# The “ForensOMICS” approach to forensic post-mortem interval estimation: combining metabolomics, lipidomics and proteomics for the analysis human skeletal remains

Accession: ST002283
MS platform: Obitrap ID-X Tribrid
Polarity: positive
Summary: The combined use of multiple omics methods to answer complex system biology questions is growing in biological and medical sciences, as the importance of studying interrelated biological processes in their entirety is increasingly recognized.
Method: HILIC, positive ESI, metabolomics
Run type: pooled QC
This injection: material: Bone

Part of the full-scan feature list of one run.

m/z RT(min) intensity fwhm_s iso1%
653.412 8.37 5.4e4 6 -
819.510 8.37 5.4e4 11 -
443.339 8.37 5.4e4 5 -
879.608 8.37 5.2e4 3 134
596.376 8.37 5.1e4 13 -
494.811 8.38 9.0e4 4 -
548.392 8.38 6.4e4 5 -
216.145 8.41 9.2e4 11 -
261.180 8.41 8.6e4 3 -
616.456 8.41 7.6e4 43 -
283.162 8.41 7.3e4 3 -
594.444 8.41 7.1e4 12 -
592.418 8.41 5.8e4 17 -
690.493 8.41 5.7e4 11 -
441.209 8.42 3.3e5 4 25
557.412 8.42 1.4e5 17 -
483.376 8.42 5.2e4 17 -
552.350 8.42 5.2e4 21 -
118.450 8.42 8.1e4 3 -
117.723 8.42 7.2e4 3 -
173.459 8.43 1.8e5 2 -
463.190 8.43 1.2e5 4 -
156.042 8.43 1.2e5 4 -
173.463 8.43 1.2e5 3 -
452.321 8.43 1.1e5 11 -
130.086 8.43 6.8e4 5 -
303.883 8.43 5.8e4 16 -
179.063 8.43 5.3e4 8 -
331.001 8.43 5.2e4 3 -
420.404 8.43 5.2e4 7 -
176.139 8.44 1.7e5 6 11
226.154 8.44 1.5e5 3 -
400.182 8.44 7.1e4 4 -
293.158 8.44 6.2e4 4 -
257.146 8.45 3.3e5 4 15
271.176 8.45 1.4e5 5 -
668.480 8.45 5.7e4 9 -
372.235 8.46 5.2e4 4 -
118.091 8.47 2.7e5 6 -
200.113 8.47 1.3e5 4 -
118.093 8.47 1.1e5 6 -
579.927 8.47 9.1e4 6 -
777.542 8.47 7.0e4 15 -
117.725 8.47 6.1e4 6 -
118.448 8.47 5.6e4 6 -
354.213 8.48 1.3e5 4 -
607.428 8.48 5.2e4 9 -
126.054 8.51 2.2e5 4 -
512.245 8.52 8.5e4 5 28
370.172 8.52 8.1e4 4 -
337.186 8.52 7.2e4 8 -
200.139 8.53 1.7e5 4 -
564.357 8.54 1.6e5 31 -
623.953 8.54 1.2e5 12 -
601.940 8.54 1.2e5 22 -
244.165 8.54 1.1e5 4 -
652.410 8.54 1.1e5 25 -
770.547 8.54 9.8e4 4 -
537.675 8.54 7.9e4 9 -
413.250 8.54 7.6e4 5 -
857.597 8.54 7.0e4 21 -
687.932 8.54 6.9e4 5 -
426.198 8.54 6.4e4 16 39
646.467 8.54 6.3e4 5 -
567.360 8.54 6.1e4 5 -
533.339 8.54 5.3e4 15 -
667.978 8.56 1.2e5 8 -
609.297 8.56 1.0e5 5 35
412.255 8.56 6.2e4 3 -
345.144 8.57 1.2e5 5 24
538.260 8.57 1.2e5 5 33
560.242 8.57 6.5e4 5 -
631.279 8.57 5.3e4 4 -
583.282 8.59 6.3e4 5 -
132.076 8.59 5.6e4 4 -
313.197 8.60 7.1e4 5 -
285.191 8.60 5.5e4 5 -
313.186 8.62 1.3e5 4 -
215.138 8.62 7.8e4 5 -
535.900 8.62 7.0e4 9 -
315.201 8.62 6.9e4 3 -
145.097 8.63 3.0e5 23 10
173.462 8.63 1.9e5 2 -
126.054 8.63 1.9e5 5 -
342.212 8.63 1.5e5 6 14
163.109 8.63 1.1e5 5 -
125.986 8.63 1.1e5 38 -
184.094 8.63 7.3e4 6 -
163.118 8.63 6.9e4 3 -
775.481 8.63 6.6e4 3 -
103.039 8.63 6.1e4 3 -
479.308 8.63 5.2e4 6 -
537.265 8.63 6.8e4 5 -
287.181 8.63 5.9e4 11 -
271.175 8.67 7.2e4 3 -
173.462 8.68 2.2e5 2 -
126.054 8.68 2.1e5 13 -
338.142 8.68 9.8e4 4 -
277.126 8.68 7.0e4 4 -
407.153 8.68 5.7e4 2 -
157.097 8.68 5.5e4 3 -
201.240 8.68 5.5e4 9 -
245.160 8.68 5.2e4 4 -
385.171 8.69 2.4e5 3 -
144.982 8.69 2.1e5 18 -
117.102 8.69 1.6e5 3 -
115.086 8.69 1.3e5 5 -
189.123 8.69 1.2e5 8 -
316.160 8.69 9.8e4 4 -
383.228 8.69 9.6e4 6 -
159.112 8.69 8.3e4 5 -
111.091 8.69 7.8e4 28 -
284.206 8.69 7.7e4 15 -
364.195 8.69 7.3e4 6 -
753.469 8.69 6.5e4 4 -
489.313 8.69 6.4e4 4 -
274.175 8.69 6.3e4 4 -
740.462 8.69 5.6e4 31 35
534.050 8.69 5.5e4 7 -
358.218 8.69 5.4e4 3 -
643.906 8.69 5.3e4 20 -
113.107 8.70 1.7e5 5 -
288.118 8.70 5.6e4 3 -
308.071 8.71 7.6e4 3 -
320.171 8.72 1.9e5 3 20
350.179 8.72 1.2e5 3 -
328.197 8.72 1.1e5 4 -
779.449 8.72 5.8e4 3 -
238.115 8.72 5.3e4 8 -
167.081 8.73 1.1e5 5 -
538.260 8.73 8.6e4 5 24
216.133 8.73 5.9e4 6 -
339.202 8.76 2.8e5 8 17
659.981 8.76 1.8e5 42 19
356.228 8.76 1.1e5 5 -
139.122 8.76 1.0e5 13 -
645.965 8.76 1.0e5 15 -
169.169 8.76 9.6e4 13 -
384.234 8.76 8.5e4 3 -
386.239 8.76 6.1e4 5 -
188.139 8.76 5.6e4 4 -
460.310 8.76 5.6e4 19 -
501.301 8.76 5.5e4 3 -
639.307 8.76 5.4e4 5 -
499.286 8.76 5.4e4 6 -
138.054 8.77 3.7e5 4 9
425.250 8.77 1.2e5 5 27
836.084 8.77 8.3e4 4 -
173.459 8.77 6.9e4 5 -
167.154 8.77 6.5e4 14 -
400.182 8.79 1.1e5 4 35
422.164 8.79 7.5e4 4 -
257.160 8.80 2.0e5 5 -
615.955 8.80 2.0e5 14 -
144.982 8.80 1.8e5 13 -
447.232 8.80 1.4e5 6 31
313.197 8.80 1.1e5 4 -
175.118 8.80 9.8e4 4 -
992.742 8.80 7.4e4 6 53
260.160 8.80 6.7e4 5 -
526.307 8.80 6.1e4 6 -
816.638 8.80 5.6e4 40 -
240.180 8.80 5.4e4 12 -
533.716 8.80 5.3e4 10 -
504.337 8.80 5.3e4 4 -
734.519 8.80 5.1e4 11 -
220.934 8.83 5.6e4 19 -
242.149 8.84 1.8e5 6 12
259.176 8.84 6.3e4 7 -
276.100 8.85 1.6e5 3 18
228.145 8.85 1.1e5 4 -
223.107 8.87 1.1e5 4 -
279.142 8.88 2.4e5 3 -
272.159 8.88 2.3e5 4 11
157.097 8.88 1.5e5 4 -
288.921 8.88 1.0e5 10 -
358.219 8.88 9.3e4 4 -
267.142 8.88 7.4e4 6 -
117.138 8.89 2.1e5 16 -
216.922 8.89 1.3e5 9 -
349.891 8.89 1.3e5 3 -
306.893 8.89 9.9e4 3 -
104.107 8.89 7.8e4 5 -
173.462 8.89 7.4e4 2 -
421.855 8.89 5.4e4 3 -
353.868 8.89 5.2e4 6 -
442.868 8.90 5.6e4 5 -
553.852 8.91 1.2e5 3 -
420.884 8.91 9.9e4 3 -
488.871 8.91 8.5e4 4 -
556.858 8.91 7.8e4 3 -
608.875 8.91 7.5e4 9 -
692.832 8.91 7.4e4 3 -
624.845 8.91 7.3e4 5 -
689.826 8.91 6.4e4 3 -
621.839 8.92 9.5e4 3 -
757.813 8.92 6.5e4 3 -
760.819 8.92 5.5e4 3 -
828.806 8.92 5.1e4 3 -
126.054 8.93 2.3e5 9 -
941.818 8.93 1.5e5 6 -
282.119 8.93 6.4e4 3 -
968.292 8.93 5.4e4 3 -
435.232 8.93 1.0e5 5 17
737.356 8.93 7.4e4 6 45
131.081 8.94 1.2e5 5 -
359.239 8.94 5.9e4 5 -
370.219 8.94 5.3e4 4 -
907.324 8.95 2.8e5 6 85
309.152 8.95 2.8e5 5 18
941.317 8.95 2.8e5 5 22
839.337 8.95 2.4e5 6 113
975.311 8.95 2.4e5 6 114
873.330 8.95 2.0e5 6 13
805.343 8.95 1.4e5 6 67
771.350 8.95 1.3e5 6 14
205.069 8.95 1.1e5 4 -
376.195 8.95 8.7e4 4 -
560.243 8.95 7.2e4 4 -
668.868 8.95 6.4e4 6 -
485.282 8.95 5.6e4 3 -
287.182 8.96 1.8e5 4 12
477.242 8.96 1.5e5 5 24
489.242 8.96 1.1e5 4 25
324.163 8.96 1.1e5 4 -
489.206 8.96 1.0e5 4 38
140.068 8.96 8.3e4 5 -
447.232 8.96 8.1e4 4 -
226.166 8.96 5.8e4 4 -
280.126 8.97 6.7e4 4 -
357.153 8.98 1.8e5 3 13
167.078 8.98 1.6e5 6 -
518.268 8.98 1.1e5 4 -
349.182 8.98 9.3e4 11 -
380.190 8.98 9.0e4 3 -
364.195 8.98 6.7e4 3 -
481.261 8.98 6.2e4 9 -
396.235 8.98 5.7e4 3 -
688.300 8.98 5.4e4 3 -
253.126 8.99 3.2e5 3 10
217.104 8.99 1.3e5 8 -
161.103 8.99 1.2e5 3 -
265.126 8.99 1.1e5 3 -
305.156 8.99 9.6e4 11 -
437.235 8.99 9.0e4 9 -
299.218 8.99 8.7e4 3 -
393.209 8.99 8.3e4 12 -
261.130 8.99 7.6e4 9 -
173.078 8.99 7.3e4 7 -
272.171 8.99 7.1e4 3 -
236.100 8.99 6.9e4 3 -
188.139 8.99 6.9e4 2 -
492.253 8.99 5.9e4 3 -
313.197 9.01 1.2e5 5 20
553.852 9.03 1.1e5 4 -
162.050 9.03 6.1e4 3 -
440.249 9.03 5.9e4 4 -
281.904 9.04 2.2e5 6 -
417.879 9.04 1.3e5 6 -
349.891 9.04 1.2e5 6 -
272.160 9.05 5.3e4 4 -
314.134 9.06 6.4e4 8 -
463.190 9.07 6.5e4 4 -
306.893 9.07 5.6e4 25 -
141.065 9.08 2.7e5 3 8
323.168 9.08 1.3e5 5 -
301.186 9.09 8.3e4 5 -
144.982 9.10 1.1e5 12 -
130.159 9.11 3.2e5 11 -
133.133 9.11 3.0e5 5 7
451.227 9.13 8.0e4 6 -
421.216 9.13 6.0e4 8 -
239.111 9.14 5.4e4 4 -
182.089 9.16 2.1e5 3 -
380.190 9.16 1.8e5 3 10
160.034 9.16 1.6e5 5 -
492.253 9.16 1.6e5 2 24
370.208 9.16 1.5e5 3 12
726.020 9.16 1.5e5 103 -
637.968 9.16 1.4e5 28 -
769.544 9.16 1.3e5 8 85
518.268 9.16 1.3e5 2 24
579.424 9.16 1.1e5 8 38
667.477 9.16 1.1e5 17 -
293.157 9.16 1.1e5 3 -
813.570 9.16 1.1e5 4 35
571.929 9.16 1.1e5 5 -
350.179 9.16 9.8e4 3 -
733.515 9.16 9.2e4 3 39
535.398 9.16 8.4e4 5 -
660.483 9.16 8.0e4 5 -
364.195 9.16 7.7e4 2 -
279.133 9.16 7.6e4 6 -
336.163 9.16 7.4e4 3 -
665.417 9.16 6.8e4 13 50
350.962 9.16 6.4e4 4 -
753.469 9.16 6.0e4 2 -
435.232 9.16 5.9e4 3 -
296.008 9.16 5.8e4 6 -
184.985 9.16 5.7e4 13 -
143.081 9.16 5.7e4 3 -
433.216 9.16 5.7e4 3 -
548.391 9.16 5.5e4 3 -
709.443 9.16 5.5e4 6 81
992.740 9.16 5.4e4 2 -
371.228 9.16 5.3e4 7 -
448.179 9.17 2.2e5 4 27
426.198 9.17 2.0e5 5 17
271.176 9.17 1.1e5 4 -
173.462 9.17 1.0e5 4 -
398.239 9.17 6.8e4 6 -
281.100 9.17 5.8e4 3 -
398.287 9.17 5.2e4 5 -
130.086 9.21 1.5e5 5 -
343.197 9.21 1.1e5 5 -
504.253 9.21 5.9e4 5 -
369.213 9.22 1.0e5 8 -
165.054 9.22 5.2e4 5 -
182.081 9.23 1.5e5 4 12
226.044 9.23 8.8e4 5 -
324.163 9.24 6.0e4 4 -
400.218 9.25 6.6e4 5 -
242.149 9.26 1.3e5 5 11
264.131 9.26 6.2e4 5 -
314.181 9.26 5.6e4 4 -
433.216 9.27 7.7e4 5 18
362.179 9.28 1.8e5 5 18
340.197 9.29 1.6e5 5 22
126.055 9.30 1.7e5 5 -
187.107 9.31 2.5e5 4 10
196.105 9.31 6.5e4 4 -
463.227 9.32 6.3e4 4 -
245.149 9.34 1.2e5 7 19
126.055 9.35 2.1e5 9 -
497.271 9.35 1.1e5 6 -
213.123 9.35 6.5e4 7 -
173.462 9.37 5.4e4 3 -
513.229 9.37 5.3e4 5 39
214.129 9.38 3.1e5 3 11
362.926 9.38 1.1e5 8 -
498.900 9.38 7.2e4 8 -
265.126 9.39 2.5e5 5 10
243.144 9.39 1.8e5 4 9
430.913 9.39 1.3e5 8 -
238.116 9.39 1.0e5 6 -
529.297 9.39 7.2e4 4 -
129.102 9.39 6.3e4 8 -
566.887 9.39 5.3e4 8 -
442.192 9.40 1.9e5 4 21
329.181 9.41 8.9e4 4 -
301.234 9.42 2.1e5 6 13
335.218 9.42 1.2e5 5 16
127.086 9.44 5.7e4 9 -
118.086 9.45 3.2e5 11 -
305.960 9.45 3.1e5 5 5
130.159 9.45 3.1e5 15 -
148.003 9.45 2.9e5 3 -
316.981 9.45 2.2e5 3 -
194.089 9.45 1.7e5 4 -
174.123 9.45 1.2e5 4 -
173.460 9.45 1.1e5 3 -
539.244 9.45 1.1e5 6 20
228.134 9.45 1.0e5 4 -
172.108 9.45 1.0e5 5 -
463.227 9.45 1.0e5 3 -
452.956 9.45 9.5e4 3 -
373.948 9.45 9.0e4 6 -
244.212 9.45 8.9e4 4 -
350.179 9.45 8.8e4 3 -
167.154 9.45 8.3e4 22 -
139.123 9.45 8.2e4 41 -
463.978 9.45 7.4e4 3 -
400.218 9.45 6.8e4 5 -
169.169 9.45 6.5e4 32 -
420.014 9.45 5.7e4 3 -
291.142 9.45 5.6e4 4 -
314.907 9.45 5.5e4 5 -
286.186 9.46 2.8e5 4 11
237.972 9.46 1.3e5 5 -
267.142 9.46 1.2e5 4 -
384.969 9.46 1.1e5 4 -
245.160 9.46 7.5e4 4 -
520.943 9.46 7.3e4 3 -
294.999 9.46 6.7e4 3 -
489.242 9.46 5.7e4 12 -
509.921 9.47 7.3e4 6 -
242.149 9.47 6.9e4 4 -
441.934 9.48 8.4e4 6 -
366.174 9.48 7.9e4 5 -
522.263 9.49 7.4e4 5 21
427.240 9.49 7.4e4 4 -
356.203 9.50 1.4e5 7 -
335.168 9.51 1.6e5 5 -
272.160 9.51 1.1e5 6 15
313.186 9.51 6.0e4 5 -
246.144 9.51 5.6e4 3 -
371.240 9.51 5.1e4 5 -
126.055 9.52 2.2e5 4 -
394.208 9.52 5.1e4 7 -
336.163 9.53 2.1e5 4 13
